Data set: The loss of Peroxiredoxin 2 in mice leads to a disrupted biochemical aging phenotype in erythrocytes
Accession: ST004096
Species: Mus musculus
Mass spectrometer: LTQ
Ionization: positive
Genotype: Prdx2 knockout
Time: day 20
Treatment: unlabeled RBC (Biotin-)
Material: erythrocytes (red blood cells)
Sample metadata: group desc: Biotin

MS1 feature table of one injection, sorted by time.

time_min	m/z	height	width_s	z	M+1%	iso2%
1.34	409.0	1.1e4	3	-	-	-
1.34	240.1	1.1e4	7	-	-	-
1.34	354.2	9.2e3	3	-	-	-
1.34	392.8	8.8e3	3	-	-	-
1.34	381.8	7.8e3	3	-	-	-
1.34	340.3	7.6e3	2	-	-	-
1.35	355.1	3.7e4	2	-	-	-
1.35	400.4	3.5e4	2	1	39	-
1.35	706.3	1.6e4	3	-	-	-
1.35	333.7	1.6e4	2	-	-	-
1.35	326.2	1.4e4	2	-	-	-
1.35	640.8	1.4e4	2	-	-	-
1.35	366.0	1.2e4	3	-	-	-
1.35	945.8	1.0e4	2	-	-	-
1.35	393.4	9.8e3	3	-	-	-
1.35	389.1	8.6e3	3	-	-	-
1.36	320.1	4.1e4	2	1	11	-
1.36	399.3	3.1e4	2	-	-	-
1.36	666.1	1.6e4	2	-	-	-
1.36	367.0	9.6e3	2	-	-	-
1.36	430.2	9.2e3	2	-	-	-
1.36	668.3	7.1e3	4	-	-	-
1.36	314.2	1.5e4	3	-	-	-
1.36	717.3	1.1e4	2	-	-	-
1.38	204.1	2.0e4	8	-	-	-
1.38	247.1	1.1e4	2	-	-	-
1.38	428.1	8.4e3	8	-	-	-
1.38	266.0	8.2e3	2	-	-	-
1.39	241.2	3.7e4	8	1	27	-
1.39	155.1	1.8e4	10	-	-	-
1.39	329.1	1.0e4	7	-	-	-
1.39	380.1	7.4e3	2	1	29	-
1.39	388.3	4.6e4	2	1	19	-
1.39	262.2	3.7e4	2	1	27	-
1.39	775.1	1.8e4	2	-	-	-
1.39	233.2	1.4e4	7	-	-	-
1.40	164.0	3.9e4	8	-	-	-
1.40	328.1	1.4e4	4	-	-	-
1.40	329.9	1.4e4	9	-	-	-
1.41	180.2	3.3e4	9	-	-	-
1.41	205.1	2.8e4	8	-	-	-
1.41	226.1	1.3e4	3	-	-	-
1.41	244.1	7.6e3	7	-	-	-
1.41	250.0	7.1e3	4	-	-	-
1.41	253.1	7.0e3	9	-	-	-
1.41	583.8	6.9e3	8	1	19	-
1.42	232.0	1.5e4	5	-	-	-
1.42	276.1	8.0e3	2	-	-	-
1.42	288.1	8.5e3	9	-	-	-
1.43	366.1	3.6e4	2	1	20	-
1.44	176.1	2.3e4	2	-	-	-
1.44	122.3	9.1e3	4	-	-	-
1.44	268.1	2.6e4	1	-	-	-
1.44	208.1	1.1e4	8	-	-	-
1.44	411.2	6.9e3	12	-	-	-
1.46	149.1	3.1e4	8	-	-	-
1.46	174.1	1.9e4	9	-	-	-
1.47	121.1	3.5e4	7	-	-	-
1.47	134.1	1.1e4	15	-	-	-
1.47	168.1	4.7e4	20	-	-	-
1.47	177.1	1.4e4	5	-	-	-
1.47	216.1	1.1e4	8	-	-	-
1.47	365.1	9.2e3	3	-	-	-
1.47	156.2	7.3e3	29	-	-	-
1.48	178.1	2.0e4	9	-	-	-
1.49	380.1	1.3e4	4	-	-	-
1.49	261.1	1.2e4	2	-	-	-
1.49	207.1	9.5e3	9	-	-	-
1.50	366.2	1.4e4	3	-	-	-
1.50	248.0	1.3e4	2	-	-	-
1.50	322.1	1.3e4	4	-	-	-
1.50	701.0	7.9e3	4	-	-	-
1.50	315.1	7.6e3	2	-	-	-
1.50	369.3	1.8e4	2	1	30	-
1.50	368.1	1.3e4	2	-	-	-
1.50	351.2	1.0e4	2	-	-	-
1.51	267.1	2.5e4	2	-	-	-
1.51	283.1	2.4e4	2	-	-	-
1.51	413.1	2.2e4	2	1	26	-
1.51	321.2	1.1e4	3	-	-	-
1.51	371.0	1.0e4	3	-	-	-
1.51	293.9	9.5e3	5	-	-	-
1.51	305.2	8.8e3	3	-	-	-
1.51	525.6	8.6e3	2	-	-	-
1.51	295.0	8.1e3	2	-	-	-
1.51	420.1	7.6e3	3	-	-	-
1.51	749.2	7.0e3	3	-	-	-
1.51	265.9	5.3e4	2	-	-	-
1.51	157.1	3.1e4	5	-	-	-
1.51	528.8	2.8e4	2	1	47	-
1.51	285.0	1.4e4	2	-	-	-
1.51	303.1	1.0e4	3	-	-	-
1.51	375.3	9.2e3	5	-	-	-
1.51	349.0	8.3e3	3	1	38	-
1.51	344.0	7.5e3	5	-	-	-
1.52	402.5	9.2e3	3	-	-	-
1.52	385.2	6.8e3	5	-	-	-
1.53	262.2	6.4e4	2	1	15	-
1.53	336.2	2.4e4	1	1	33	-
1.53	203.1	2.2e4	21	-	-	-
1.55	261.1	1.4e4	2	-	-	-
1.55	230.1	9.5e3	20	-	-	-
1.57	422.1	7.7e3	2	-	-	-
1.57	189.1	2.9e4	2	-	-	-
1.57	466.1	2.1e4	4	-	-	-
1.57	354.2	1.2e4	2	-	-	-
1.61	204.1	2.3e4	20	-	-	-
1.63	221.1	1.0e4	18	-	-	-
1.63	323.2	5.5e4	2	-	-	-
1.63	645.1	3.5e4	1	1	29	23
1.63	299.0	8.3e3	16	-	-	-
1.64	336.9	6.2e4	2	1	14	10
1.65	182.1	5.4e4	3	-	-	-
1.65	302.2	1.1e4	2	-	-	-
1.65	491.2	8.1e3	2	1	28	-
1.66	350.1	1.0e4	2	-	-	-
1.66	352.1	2.2e4	2	1	16	-
1.67	101.2	1.7e4	35	-	-	-
1.68	329.2	1.3e4	4	-	-	-
1.68	144.2	1.3e4	13	-	-	-
1.68	422.1	1.2e4	3	-	-	-
1.68	540.1	1.2e4	2	-	-	-
1.68	667.1	8.0e3	3	1	38	-
1.68	250.1	6.7e3	17	-	-	-
1.70	134.2	2.4e4	12	-	-	-
1.70	117.1	1.7e4	8	-	-	-
1.70	351.1	1.0e4	7	-	-	-
1.71	121.1	4.3e4	20	-	-	-
1.71	461.1	1.0e4	2	-	-	-
1.72	240.1	3.2e4	2	-	-	-
1.72	281.2	1.0e4	2	-	-	-
1.74	367.1	1.0e4	2	1	18	-
1.74	491.1	4.4e4	2	1	25	9
1.75	267.1	1.3e4	2	-	-	-
1.76	228.1	8.1e3	20	-	-	-
1.76	328.8	7.5e3	4	-	-	-
1.76	411.6	7.2e3	9	-	-	-
1.77	362.1	1.1e4	2	-	-	-
1.77	750.2	9.2e3	4	-	-	-
1.77	375.3	7.2e3	3	-	-	-
1.78	568.1	6.7e3	1	1	15	12
1.79	232.1	3.8e4	2	-	-	-
1.79	191.1	1.4e4	20	-	-	-
1.80	375.7	1.9e4	1	-	-	-
1.81	419.0	1.2e4	3	-	-	-
1.81	376.7	8.4e3	6	1	18	-
1.82	329.2	1.1e4	3	-	-	-
1.82	122.2	9.7e3	20	-	-	-
1.83	334.1	7.5e3	3	-	-	-
1.84	302.2	4.8e4	2	1	31	-
1.84	568.0	1.3e4	2	-	-	-
1.85	322.0	1.0e4	2	-	-	-
1.85	412.8	9.4e3	5	-	-	-
1.85	352.0	8.8e3	4	-	-	-
1.86	345.3	2.7e4	2	-	-	-
1.86	243.1	2.0e4	2	-	-	-
1.86	308.0	1.9e4	2	-	-	-
1.86	280.1	1.8e4	2	-	-	-
1.86	305.0	1.4e4	3	-	-	-
1.86	273.0	1.3e4	3	-	-	-
1.86	258.0	1.0e4	5	-	-	-
1.86	274.0	9.7e3	2	-	-	-
1.86	569.0	8.2e3	2	1	50	-
1.86	282.2	8.1e3	2	-	-	-
1.86	460.2	8.1e3	3	-	-	-
1.86	237.1	7.0e3	22	-	-	-
1.86	446.1	1.4e4	3	-	-	-
1.86	330.9	1.0e4	6	-	-	-
1.86	281.0	9.6e3	2	-	-	-
1.86	366.2	8.6e3	2	-	-	-
1.86	445.0	8.2e3	2	-	-	-
1.86	318.2	7.9e3	4	-	-	-
1.86	389.8	7.5e3	2	-	-	-
1.86	319.0	7.4e3	3	-	-	-
1.87	171.1	3.9e4	42	-	-	-
1.87	336.1	9.7e3	2	-	-	-
1.87	296.2	8.9e3	6	-	-	-
1.88	432.2	1.3e4	2	1	20	-
1.88	476.2	6.8e3	3	-	-	-
1.88	475.1	6.7e3	3	-	-	-
1.89	225.1	1.4e4	14	-	-	-
1.89	419.2	9.9e3	3	1	35	-
1.90	178.1	1.8e4	22	-	-	-
1.90	122.2	9.5e3	20	-	-	-
1.90	329.8	1.8e4	21	-	-	-
1.90	380.1	1.3e4	2	-	-	-
1.93	475.1	1.3e4	2	1	32	-
1.93	491.2	1.3e4	2	-	-	-
1.95	160.1	1.5e4	20	-	-	-
1.95	216.1	1.3e4	13	-	-	-
1.96	211.2	2.5e4	6	-	-	-
1.96	208.1	1.2e4	20	-	-	-
1.97	217.1	5.0e4	14	-	-	-
1.97	234.0	4.7e4	73	-	-	-
1.97	245.1	1.3e4	3	-	-	-
1.97	105.2	1.0e4	21	-	-	-
1.98	226.0	5.9e4	2	-	-	-
1.98	231.1	3.4e4	2	-	-	-
1.98	246.0	1.1e4	20	-	-	-
1.98	323.2	8.0e3	11	-	-	-
2.00	195.1	6.3e4	45	-	-	-
2.02	316.2	3.8e4	1	1	22	6
2.02	276.2	2.5e4	2	1	24	-
2.02	422.0	1.5e4	3	-	-	-
2.03	527.0	6.8e3	4	1	23	-
2.04	409.2	9.5e3	3	-	-	-
2.04	323.4	7.5e3	7	-	-	-
2.05	242.1	1.7e4	2	-	-	-
2.06	445.1	4.7e4	2	1	17	11
2.07	293.3	1.0e4	2	-	-	-
2.07	421.9	9.4e3	2	1	46	-
2.08	162.1	1.9e4	21	-	-	-
2.10	255.1	2.0e4	2	-	-	-
2.10	394.4	1.9e4	8	-	-	-
2.11	229.0	2.4e4	2	-	-	-
2.11	228.1	1.0e4	20	-	-	-
2.11	392.1	9.6e3	3	-	-	-
2.11	230.1	8.6e3	20	-	-	-
2.11	475.1	6.9e3	4	-	-	-
2.12	279.9	4.1e4	4	-	-	-
2.12	252.1	6.7e3	12	-	-	-
2.13	206.1	1.5e4	42	-	-	-
2.14	411.4	1.1e4	14	-	-	-
2.14	284.1	6.9e3	8	-	-	-
2.14	287.0	6.9e3	16	-	-	-
2.14	121.1	4.9e4	20	-	-	-
2.15	339.0	7.0e3	2	-	-	-
2.16	209.1	2.2e4	14	-	-	-
2.16	329.1	9.2e3	2	-	-	-
2.16	410.7	8.8e3	9	-	-	-
2.17	190.1	1.6e4	21	-	-	-
2.17	304.0	7.4e3	42	-	-	-
2.17	146.1	3.2e4	3	-	-	-
2.17	259.9	1.1e4	20	-	-	-
2.17	276.1	6.7e3	2	-	-	-
2.18	129.1	6.8e4	3	-	-	-
2.19	300.2	2.3e4	2	-	-	-
2.19	599.4	1.3e4	2	1	61	-
2.19	301.0	1.2e4	2	-	-	-
2.20	142.2	7.4e3	45	-	-	-
2.20	329.4	1.3e4	3	-	-	-
2.20	354.4	1.1e4	5	-	-	-
2.21	379.9	8.5e3	3	-	-	-
2.21	681.2	8.0e3	2	1	54	-
2.21	341.8	7.4e3	3	-	-	-
2.21	339.4	7.3e3	4	-	-	-
2.21	610.9	6.9e3	3	-	-	-
2.22	340.8	1.6e4	2	-	-	-
2.22	309.1	1.3e4	2	-	-	-
2.22	286.0	1.3e4	3	-	-	-
2.22	517.9	1.3e4	2	-	-	-
2.22	312.1	1.1e4	3	-	-	-
2.22	355.5	8.9e3	2	-	-	-
2.22	518.9	8.6e3	3	-	-	-
2.22	318.1	8.6e3	2	-	-	-
2.22	417.3	3.4e4	3	-	-	-
2.22	232.1	3.2e4	3	-	-	-
2.22	522.0	9.1e3	3	1	27	-
2.22	343.9	8.5e3	2	1	39	-
2.22	338.9	8.1e3	3	-	-	-
2.22	384.4	8.1e3	2	-	-	-
2.22	604.1	7.7e3	3	-	-	-
2.22	336.7	7.3e3	5	-	-	-
2.22	603.1	6.9e3	2	-	-	-
2.23	294.0	7.8e3	3	-	-	-
2.23	412.1	6.7e3	6	-	-	-
2.25	116.2	1.4e4	31	-	-	-
2.25	117.1	1.2e4	4	-	-	-
2.26	261.1	1.5e4	3	-	-	-
2.26	134.2	1.2e4	23	-	-	-
2.26	101.2	1.0e4	22	-	-	-
2.26	270.0	5.8e4	2	1	24	-
2.26	445.1	3.5e4	3	1	25	-
2.26	239.2	1.9e4	8	-	-	-
2.26	255.3	1.6e4	3	-	-	-
2.26	275.2	1.6e4	2	-	-	-
2.27	394.4	2.0e4	7	-	-	-
2.27	289.1	9.2e3	2	-	-	-
2.28	164.0	4.2e4	45	-	-	-
2.28	159.1	2.0e4	88	-	-	-
2.28	284.1	1.3e4	2	-	-	-
2.29	244.0	2.8e4	2	-	-	-
2.29	390.5	9.2e3	2	-	-	-
2.30	148.2	2.5e4	24	-	-	-
2.30	403.6	1.2e4	2	-	-	-
2.31	240.1	6.9e4	5	1	23	-
2.32	300.2	2.5e4	2	-	-	-
2.32	301.1	1.5e4	2	-	-	-
2.33	246.1	2.6e4	2	1	29	-
2.34	163.1	2.6e4	24	-	-	-
2.34	194.1	2.3e4	72	-	-	-
2.34	138.2	1.3e4	23	-	-	-
2.34	357.3	7.4e3	2	-	-	-
2.36	121.1	4.0e4	22	-	-	-
2.37	394.5	3.0e4	8	-	-	-
2.41	505.0	7.4e3	2	1	24	-
2.43	192.1	2.4e4	3	-	-	-
2.43	385.8	1.4e4	2	1	27	-
2.45	278.4	1.6e4	4	-	-	-
2.45	473.1	7.0e3	2	1	47	-
2.47	416.2	2.0e4	3	-	-	-
2.47	417.3	1.1e4	9	-	-	-
2.47	113.2	8.6e3	24	-	-	-
2.48	300.1	5.9e4	2	1	32	-
2.48	145.1	1.8e4	24	-	-	-
2.48	261.1	1.8e4	2	-	-	-
2.48	161.0	1.8e4	24	-	-	-
2.48	226.2	1.4e4	4	-	-	-
2.48	242.1	1.2e4	3	-	-	-
2.48	283.1	1.0e4	7	-	-	-
2.49	188.0	5.2e4	2	-	-	-
2.49	184.1	2.3e4	21	-	-	-
2.49	305.1	8.3e3	4	-	-	-
2.50	206.1	5.3e4	2	-	-	-
2.50	200.1	2.5e4	23	-	-	-
2.50	319.1	1.1e4	3	-	-	-
2.50	297.1	7.9e3	4	-	-	-
2.51	160.1	2.0e4	15	-	-	-
2.51	328.1	1.5e4	2	-	-	-
2.51	329.2	1.4e4	5	-	-	-
2.51	235.1	1.2e4	29	-	-	-
2.51	228.1	2.6e4	2	-	-	-
2.51	441.7	7.0e3	4	1	35	-
2.53	363.1	8.9e3	2	-	-	-
2.54	474.1	1.4e4	2	1	38	18
2.54	409.1	7.0e3	5	-	-	-
2.54	418.5	9.6e3	7	-	-	-
2.55	190.1	2.5e4	23	-	-	-
2.57	228.1	3.1e4	2	-	-	-
2.57	394.4	2.9e4	3	-	-	-
2.57	162.1	2.0e4	24	-	-	-
2.57	189.1	1.7e4	18	-	-	-
2.57	250.1	8.1e3	4	-	-	-
2.57	429.2	6.7e3	2	-	-	-
2.57	198.1	6.6e4	6	-	-	-
2.57	227.2	4.1e4	2	-	-	-
2.57	284.1	2.8e4	2	-	-	-
2.57	165.0	2.5e4	45	-	-	-
2.57	219.1	2.2e4	4	-	-	-
2.57	214.0	1.9e4	4	-	-	-
2.57	258.1	1.4e4	4	-	-	-
2.57	253.1	9.7e3	9	-	-	-
2.57	274.9	8.9e3	2	-	-	-
2.57	249.1	8.0e3	3	-	-	-
2.57	259.2	7.9e3	7	-	-	-
2.57	252.1	7.6e3	3	-	-	-
2.58	179.1	2.4e4	4	-	-	-
2.60	261.1	6.5e4	2	1	24	-
2.60	192.1	4.6e4	2	-	-	-
2.60	359.9	2.0e4	3	-	-	-
2.60	358.0	1.6e4	2	-	-	-
2.60	193.1	1.5e4	10	-	-	-
2.60	221.1	1.3e4	3	-	-	-
2.60	361.0	1.1e4	4	1	32	-
2.60	412.0	7.1e3	4	-	-	-
2.60	584.9	7.0e3	2	-	-	-
2.60	359.0	3.4e4	1	-	-	-
2.60	300.0	2.2e4	2	-	-	-
2.60	229.1	1.8e4	4	-	-	-
2.60	230.1	1.4e4	15	-	-	-
2.60	269.1	1.3e4	10	-	-	-
2.60	299.1	1.3e4	2	-	-	-
2.60	302.9	1.1e4	5	-	-	-
2.60	125.2	9.7e3	25	-	-	-
2.61	375.0	1.7e4	3	1	18	13
2.61	318.2	1.2e4	5	-	-	-
2.61	352.9	1.0e4	3	-	-	-
2.61	629.4	9.5e3	4	-	-	-
2.61	428.2	8.4e3	2	-	-	-
2.61	337.0	8.0e3	3	-	-	-
2.61	374.1	7.9e3	3	-	-	-
2.61	312.1	7.3e3	3	-	-	-
2.61	484.9	7.2e3	3	-	-	-
2.62	574.2	3.1e4	2	-	-	-
2.62	301.9	2.8e4	3	-	-	-
2.62	318.9	2.6e4	3	1	24	23
2.62	325.3	2.0e4	11	1	33	-
2.62	435.0	1.6e4	2	-	-	-
2.62	263.2	1.2e4	5	-	-	-
2.62	413.0	9.5e3	3	1	41	-
2.62	598.0	9.5e3	2	-	-	-
2.62	320.3	8.9e3	3	-	-	-
2.62	454.9	8.3e3	3	-	-	-
2.62	441.9	7.7e3	4	-	-	-
2.62	338.8	7.5e3	2	-	-	-
2.62	543.6	7.1e3	4	-	-	-
2.62	622.8	6.4e4	2	1	27	-
2.62	590.9	4.9e4	2	-	-	-
2.62	774.5	3.8e4	1	-	-	-
2.62	244.0	3.7e4	2	-	-	-
2.62	609.0	3.0e4	2	1	30	29
2.62	422.1	2.9e4	2	-	-	-
2.62	431.1	2.9e4	2	1	20	-
2.62	573.4	2.8e4	2	-	-	-
2.62	433.1	2.6e4	2	1	24	-
2.62	623.8	2.5e4	2	-	-	-
2.62	407.1	1.8e4	3	-	-	-
2.62	616.6	1.6e4	3	-	-	-
2.62	423.1	1.5e4	2	1	46	-
2.62	618.8	1.5e4	2	1	30	25
